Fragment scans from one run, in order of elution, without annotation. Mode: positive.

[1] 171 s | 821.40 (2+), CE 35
intense (>33%):
478.34 / 682.57 / 725.08 / 733.53 / 739.08 / 804.23 / 812.65 / 1133.52 / 1169.48 / 1226.60 / 1246.59
moderate (8-33%):
668.30 / 691.42 / 1247.53

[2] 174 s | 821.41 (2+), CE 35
intense (>33%):
668.46 / 682.61 / 804.54 / 812.72 / 1226.54
moderate (8-33%):
478.18 / 691.05 / 724.99 / 733.57 / 739.10 / 1133.51 / 1169.39 / 1246.54 / 1247.66

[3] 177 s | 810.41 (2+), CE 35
intense (>33%):
679.99 / 736.52
moderate (8-33%):
666.06 / 722.54 / 787.86 / 793.20 / 1065.48 / 1164.51 / 1165.62 / 1221.60
faint (<8%):
727.59 / 788.48 / 994.51 / 1222.72

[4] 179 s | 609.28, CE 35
intense (>33%):
397.26 / 448.23
moderate (8-33%):
195.11 / 365.23 / 368.21 / 436.18 / 577.28
faint (<8%):
174.19 / 236.11 / 396.41 / 434.32 / 591.33 / 592.33

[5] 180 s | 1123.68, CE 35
intense (>33%):
1065.63
moderate (8-33%):
1105.66
faint (<8%):
863.50 / 994.57 / 1037.64 / 1066.55 / 1095.60

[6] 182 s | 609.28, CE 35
intense (>33%):
397.28 / 448.23
moderate (8-33%):
195.19 / 365.25 / 368.20 / 436.18 / 577.26
faint (<8%):
224.23 / 236.24 / 395.26 / 396.42 / 434.25 / 591.27 / 592.31

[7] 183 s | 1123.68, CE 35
intense (>33%):
1065.63
moderate (8-33%):
1105.66
faint (<8%):
863.57 / 994.58 / 1037.61 / 1066.61 / 1095.64

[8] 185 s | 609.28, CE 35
intense (>33%):
397.19 / 448.22
moderate (8-33%):
195.09 / 365.21 / 368.23 / 436.18 / 577.25
faint (<8%):
174.07 / 236.20 / 348.19 / 434.29 / 592.30

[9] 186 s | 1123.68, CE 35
intense (>33%):
1065.64
moderate (8-33%):
1105.67
faint (<8%):
994.68 / 1037.65 / 1066.69 / 1095.64

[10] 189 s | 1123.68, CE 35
intense (>33%):
1065.63
moderate (8-33%):
1105.64
faint (<8%):
863.62 / 994.58 / 1037.63 / 1066.60 / 1095.72

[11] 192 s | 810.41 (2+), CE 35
intense (>33%):
680.02 / 736.54
moderate (8-33%):
666.09 / 722.62 / 787.91 / 793.18 / 1164.55 / 1165.61 / 1221.58
faint (<8%):
308.24 / 727.74 / 788.54 / 994.55 / 1065.51

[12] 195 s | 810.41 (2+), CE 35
intense (>33%):
679.99 / 736.35 / 736.99 / 1164.50
moderate (8-33%):
666.04 / 722.62 / 788.07 / 793.06 / 1065.47 / 1165.63 / 1221.57
faint (<8%):
727.94 / 994.49 / 1222.51

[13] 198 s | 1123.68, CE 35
intense (>33%):
1065.61
moderate (8-33%):
1105.65
faint (<8%):
863.45 / 994.57 / 1037.65 / 1066.72 / 1095.65

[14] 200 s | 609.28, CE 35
intense (>33%):
397.27 / 448.22
moderate (8-33%):
195.15 / 365.21 / 368.21 / 436.16 / 577.24
faint (<8%):
174.20 / 236.16 / 366.25 / 396.28 / 434.28 / 591.28 / 592.32

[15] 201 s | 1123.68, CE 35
intense (>33%):
1065.62
moderate (8-33%):
1105.66
faint (<8%):
863.56 / 994.60 / 1037.67 / 1066.62 / 1095.69

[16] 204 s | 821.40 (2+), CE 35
intense (>33%):
668.61 / 676.95 / 682.23 / 804.33 / 812.82 / 1169.53 / 1226.60 / 1246.51
moderate (8-33%):
738.77 / 739.38 / 799.17 / 1133.50 / 1170.51 / 1247.49

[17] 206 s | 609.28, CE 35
intense (>33%):
397.22 / 448.23
moderate (8-33%):
195.08 / 365.21 / 368.27 / 436.18 / 577.28
faint (<8%):
174.09 / 224.23 / 236.24 / 434.23 / 591.33 / 592.23

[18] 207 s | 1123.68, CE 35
intense (>33%):
1065.60
moderate (8-33%):
994.56 / 1105.67
faint (<8%):
863.62 / 898.55 / 1037.59 / 1066.61 / 1095.66

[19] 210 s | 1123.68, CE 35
intense (>33%):
1065.61
moderate (8-33%):
1105.64
faint (<8%):
863.48 / 994.59 / 1037.66 / 1066.63 / 1095.65

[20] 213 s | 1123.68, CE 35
intense (>33%):
1065.60
moderate (8-33%):
1105.64
faint (<8%):
863.58 / 994.55 / 1037.66 / 1066.61 / 1095.67

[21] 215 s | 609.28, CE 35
intense (>33%):
397.21 / 448.19
moderate (8-33%):
195.04 / 365.20 / 368.23 / 436.16 / 577.27
faint (<8%):
174.13 / 224.24 / 236.07 / 380.17 / 413.28 / 434.27 / 592.33

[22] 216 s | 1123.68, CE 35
intense (>33%):
1065.59
moderate (8-33%):
1105.68
faint (<8%):
863.65 / 994.57 / 1037.60 / 1066.67 / 1095.65

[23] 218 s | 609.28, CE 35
intense (>33%):
397.20 / 448.22
moderate (8-33%):
195.06 / 365.23 / 368.17 / 436.18 / 577.26
faint (<8%):
174.12 / 236.17 / 395.23 / 434.18 / 591.32 / 592.26

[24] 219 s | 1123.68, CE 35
intense (>33%):
1065.62
moderate (8-33%):
1105.67
faint (<8%):
898.52 / 994.57 / 1037.60 / 1066.71 / 1095.66

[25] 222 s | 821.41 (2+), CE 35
intense (>33%):
478.28 / 668.65 / 682.25 / 682.88 / 690.94 / 733.64 / 804.28 / 812.67 / 1133.56 / 1169.51 / 1226.52 / 1246.62
moderate (8-33%):
738.84 / 1227.51

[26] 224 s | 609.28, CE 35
intense (>33%):
397.17 / 448.20
moderate (8-33%):
195.15 / 365.29 / 368.18 / 436.24 / 577.30
faint (<8%):
174.16 / 224.21 / 236.16 / 434.26 / 592.26

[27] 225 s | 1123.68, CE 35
intense (>33%):
1065.60
moderate (8-33%):
994.61 / 1105.66
faint (<8%):
863.64 / 1037.67 / 1066.71 / 1095.67

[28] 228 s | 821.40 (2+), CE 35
intense (>33%):
668.48 / 682.35 / 739.14 / 804.26 / 812.78 / 1169.44 / 1226.54 / 1246.60
moderate (8-33%):
682.96 / 725.19 / 733.45 / 1133.64 / 1170.51 / 1227.53

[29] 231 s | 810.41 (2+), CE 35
intense (>33%):
680.01 / 736.52
moderate (8-33%):
666.06 / 722.55 / 787.86 / 793.17 / 1065.47 / 1164.53 / 1221.57
faint (<8%):
728.04 / 788.47 / 994.46 / 1165.59 / 1222.55

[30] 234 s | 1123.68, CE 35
intense (>33%):
1065.61
moderate (8-33%):
1105.67
faint (<8%):
863.45 / 994.56 / 1037.63 / 1066.61 / 1095.62

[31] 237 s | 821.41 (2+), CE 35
intense (>33%):
478.34 / 668.56 / 682.25 / 682.91 / 702.18 / 725.01 / 733.55 / 739.15 / 804.28 / 812.41 / 813.19 / 1169.50 / 1226.54 / 1246.66

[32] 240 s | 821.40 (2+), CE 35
intense (>33%):
668.48 / 682.36 / 739.01 / 804.20 / 812.71 / 1169.48 / 1226.56 / 1246.64
moderate (8-33%):
682.99 / 733.57 / 813.61 / 962.61 / 1133.46 / 1227.51

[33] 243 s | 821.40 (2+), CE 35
intense (>33%):
668.50 / 677.11 / 682.51 / 725.10 / 804.49 / 812.68 / 1133.50 / 1169.46 / 1226.46 / 1246.54
moderate (8-33%):
702.25 / 733.58 / 739.17 / 1227.52

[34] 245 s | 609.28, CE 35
intense (>33%):
397.18 / 448.21
moderate (8-33%):
195.09 / 365.25 / 368.28 / 436.16 / 577.40
faint (<8%):
236.23 / 395.22 / 591.33 / 592.33

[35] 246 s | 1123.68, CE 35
intense (>33%):
1065.62
moderate (8-33%):
994.58 / 1105.68
faint (<8%):
863.50 / 1037.64 / 1066.66 / 1095.65

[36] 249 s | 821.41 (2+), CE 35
intense (>33%):
668.52 / 682.22 / 682.91 / 804.61 / 812.67 / 1169.43 / 1226.47 / 1246.61
moderate (8-33%):
478.25 / 690.77 / 733.70 / 739.42 / 799.20 / 1133.50

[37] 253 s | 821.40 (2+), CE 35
intense (>33%):
668.53 / 682.49 / 725.02 / 733.63 / 804.21 / 812.67 / 1133.51 / 1169.40 / 1226.52 / 1246.67
moderate (8-33%):
738.86 / 799.13 / 1170.51 / 1247.61

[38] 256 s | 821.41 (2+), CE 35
intense (>33%):
668.49 / 682.22 / 799.15 / 804.17 / 812.68 / 1169.46 / 1226.56 / 1246.51
moderate (8-33%):
682.90 / 724.79 / 733.60 / 738.85 / 1133.51 / 1227.63

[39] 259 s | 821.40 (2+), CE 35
intense (>33%):
668.37 / 682.53 / 691.08 / 725.23 / 733.66 / 738.80 / 799.28 / 804.29 / 804.93 / 812.64 / 1133.56 / 1169.48 / 1226.53 / 1246.61

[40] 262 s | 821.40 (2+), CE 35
intense (>33%):
668.46 / 676.82 / 682.51 / 739.14 / 804.41 / 812.67 / 1133.45 / 1169.53 / 1226.58 / 1246.60
moderate (8-33%):
478.41 / 691.10 / 733.56 / 1227.55

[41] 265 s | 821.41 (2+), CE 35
intense (>33%):
668.32 / 682.17 / 804.25 / 812.78 / 1169.58 / 1246.59
moderate (8-33%):
478.27 / 682.91 / 725.11 / 733.53 / 738.93 / 1133.56 / 1226.41 / 1247.59

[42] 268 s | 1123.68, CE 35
intense (>33%):
1065.61
moderate (8-33%):
1105.66
faint (<8%):
863.40 / 994.59 / 1037.58 / 1066.69 / 1095.68

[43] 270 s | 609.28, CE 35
intense (>33%):
397.29 / 448.24
moderate (8-33%):
195.16 / 365.17 / 368.25 / 436.22 / 577.26
faint (<8%):
174.11 / 236.16 / 396.53 / 434.28 / 591.30 / 592.25

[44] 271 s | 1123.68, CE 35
intense (>33%):
1065.62
moderate (8-33%):
1105.65
faint (<8%):
863.47 / 994.55 / 1037.62 / 1066.63 / 1095.62

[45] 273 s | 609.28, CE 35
intense (>33%):
397.23 / 448.23
moderate (8-33%):
195.16 / 365.21 / 368.19 / 436.15 / 577.23
faint (<8%):
174.21 / 224.15 / 236.25 / 434.32 / 560.29 / 591.38 / 592.34

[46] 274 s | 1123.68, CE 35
intense (>33%):
1065.59
moderate (8-33%):
1105.66
faint (<8%):
863.41 / 994.57 / 1037.58 / 1066.58 / 1095.63

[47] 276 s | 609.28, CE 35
intense (>33%):
397.20 / 448.21
moderate (8-33%):
195.06 / 365.20 / 368.23 / 436.19 / 577.30
faint (<8%):
174.13 / 224.22 / 236.17 / 413.34 / 434.25 / 591.25 / 592.26

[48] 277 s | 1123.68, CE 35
intense (>33%):
1065.61
moderate (8-33%):
1105.64
faint (<8%):
863.49 / 994.56 / 1037.64 / 1066.62 / 1095.61

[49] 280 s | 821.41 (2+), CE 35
intense (>33%):
478.37 / 668.27 / 682.47 / 690.76 / 804.97 / 812.47 / 813.10 / 1169.47 / 1170.50 / 1226.52 / 1227.65 / 1246.65
moderate (8-33%):
668.93 / 725.46

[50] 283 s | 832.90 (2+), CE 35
intense (>33%):
605.38 / 712.88 / 713.52 / 811.36 / 812.06 / 815.62 / 824.06 / 824.80 / 1059.42 / 1060.47
moderate (8-33%):
606.37 / 702.29 / 823.45 / 1042.46

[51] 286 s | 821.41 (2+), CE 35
intense (>33%):
668.31 / 682.53 / 739.17 / 804.43 / 812.71 / 1133.60 / 1169.52 / 1226.47 / 1246.51
moderate (8-33%):
478.21 / 669.04 / 733.52 / 799.12 / 1227.54

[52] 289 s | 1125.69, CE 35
intense (>33%):
1066.58 / 1067.64
moderate (8-33%):
1106.65 / 1107.63
faint (<8%):
995.59 / 996.58 / 1039.61 / 1097.67

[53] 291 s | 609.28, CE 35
intense (>33%):
397.28 / 448.22
moderate (8-33%):
195.06 / 365.27 / 368.26 / 396.57 / 436.28 / 577.29
faint (<8%):
236.19 / 366.26 / 395.19 / 434.22 / 592.34

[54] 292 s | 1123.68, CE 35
intense (>33%):
1065.62
moderate (8-33%):
1105.64
faint (<8%):
863.45 / 994.57 / 1037.67 / 1066.74 / 1095.65

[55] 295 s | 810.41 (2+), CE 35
intense (>33%):
680.04 / 736.52
moderate (8-33%):
666.11 / 722.37 / 788.11 / 1164.53 / 1165.65 / 1221.55
faint (<8%):
723.02 / 727.70 / 793.13 / 994.48 / 1065.48 / 1222.61

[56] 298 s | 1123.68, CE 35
intense (>33%):
1065.63
moderate (8-33%):
1105.65
faint (<8%):
863.46 / 994.58 / 1037.67 / 1066.59 / 1095.61

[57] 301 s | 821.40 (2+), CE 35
intense (>33%):
668.54 / 677.35 / 682.70 / 725.19 / 739.00 / 799.19 / 804.25 / 812.72 / 1133.62 / 1169.46 / 1226.54 / 1246.66
moderate (8-33%):
733.64 / 1247.74

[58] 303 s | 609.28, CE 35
intense (>33%):
397.26 / 448.20
moderate (8-33%):
195.18 / 365.22 / 368.18 / 436.22 / 577.29
faint (<8%):
174.09 / 224.19 / 236.22 / 395.24 / 396.40 / 434.24 / 592.29

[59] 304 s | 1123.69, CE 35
intense (>33%):
1065.60
moderate (8-33%):
1105.65
faint (<8%):
863.46 / 994.61 / 1037.63 / 1066.71 / 1095.65

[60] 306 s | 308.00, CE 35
intense (>33%):
244.06 / 265.95 / 280.02
moderate (8-33%):
175.06 / 201.99 / 208.07 / 209.15 / 245.05
faint (<8%):
180.15 / 216.10 / 223.04 / 237.99

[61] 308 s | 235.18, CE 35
intense (>33%):
86.08

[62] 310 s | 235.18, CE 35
intense (>33%):
86.08

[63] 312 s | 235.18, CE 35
intense (>33%):
86.07

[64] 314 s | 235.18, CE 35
intense (>33%):
86.11

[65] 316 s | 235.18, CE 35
intense (>33%):
86.15

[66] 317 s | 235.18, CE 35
intense (>33%):
86.06

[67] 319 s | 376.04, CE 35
intense (>33%):
307.95

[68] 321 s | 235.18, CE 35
intense (>33%):
86.09

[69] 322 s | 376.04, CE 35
intense (>33%):
307.99

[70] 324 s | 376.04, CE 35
intense (>33%):
307.97

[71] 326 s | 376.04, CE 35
intense (>33%):
307.98

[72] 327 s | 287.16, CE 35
intense (>33%):
86.05 / 150.99 / 212.87 / 222.99 / 231.48 / 240.91
moderate (8-33%):
87.05 / 147.07 / 156.98 / 219.01 / 227.21 / 246.10 / 269.06 / 270.44

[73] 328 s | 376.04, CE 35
intense (>33%):
307.99

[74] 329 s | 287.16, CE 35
intense (>33%):
159.15 / 212.89 / 242.79
moderate (8-33%):
113.24 / 117.09 / 125.27 / 200.80 / 202.86 / 225.19 / 231.19 / 251.25

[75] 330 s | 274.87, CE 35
intense (>33%):
122.95 / 190.88 / 206.84

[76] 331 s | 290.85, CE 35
intense (>33%):
206.85
faint (<8%):
122.94

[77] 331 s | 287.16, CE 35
intense (>33%):
212.74 / 243.05
moderate (8-33%):
86.34 / 125.13
faint (<8%):
87.14 / 111.14 / 114.91 / 161.19 / 167.12 / 202.74 / 246.25

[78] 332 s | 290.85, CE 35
intense (>33%):
206.84
faint (<8%):
123.03

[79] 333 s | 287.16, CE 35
intense (>33%):
185.27 / 199.40 / 212.93 / 219.21 / 243.01 / 269.25
moderate (8-33%):
87.00 / 151.04 / 157.00 / 186.03 / 187.34 / 197.26 / 227.98 / 229.15

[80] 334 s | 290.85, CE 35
intense (>33%):
206.89
faint (<8%):
122.91

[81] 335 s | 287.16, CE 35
intense (>33%):
185.15 / 186.23
moderate (8-33%):
114.24 / 115.03 / 169.14 / 198.15 / 203.19 / 212.74 / 219.11 / 223.08 / 240.94 / 242.81 / 249.20 / 269.12

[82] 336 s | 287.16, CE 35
intense (>33%):
185.21 / 186.18 / 212.91 / 269.08
moderate (8-33%):
124.99 / 196.16 / 197.24 / 215.14 / 219.20 / 223.02 / 241.32 / 243.13 / 259.22
faint (<8%):
169.17

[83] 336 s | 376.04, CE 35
intense (>33%):
307.96

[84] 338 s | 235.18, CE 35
intense (>33%):
86.07

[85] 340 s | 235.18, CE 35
intense (>33%):
86.08

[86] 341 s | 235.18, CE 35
intense (>33%):
86.12

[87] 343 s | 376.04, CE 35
intense (>33%):
307.96

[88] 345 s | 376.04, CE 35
intense (>33%):
307.98

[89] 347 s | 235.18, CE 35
intense (>33%):
86.09

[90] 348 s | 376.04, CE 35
intense (>33%):
307.95

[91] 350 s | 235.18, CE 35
intense (>33%):
86.09

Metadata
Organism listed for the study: Jatropha curcas
Acquired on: LTQ-FT (Thermo Fisher Scientific)
This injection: isolate: KDRI2022_MSR1_SSP003; tissue: leaf; organism: Jatropha curcas
Data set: Jatropha curcas leaf metabolite analysis
Repository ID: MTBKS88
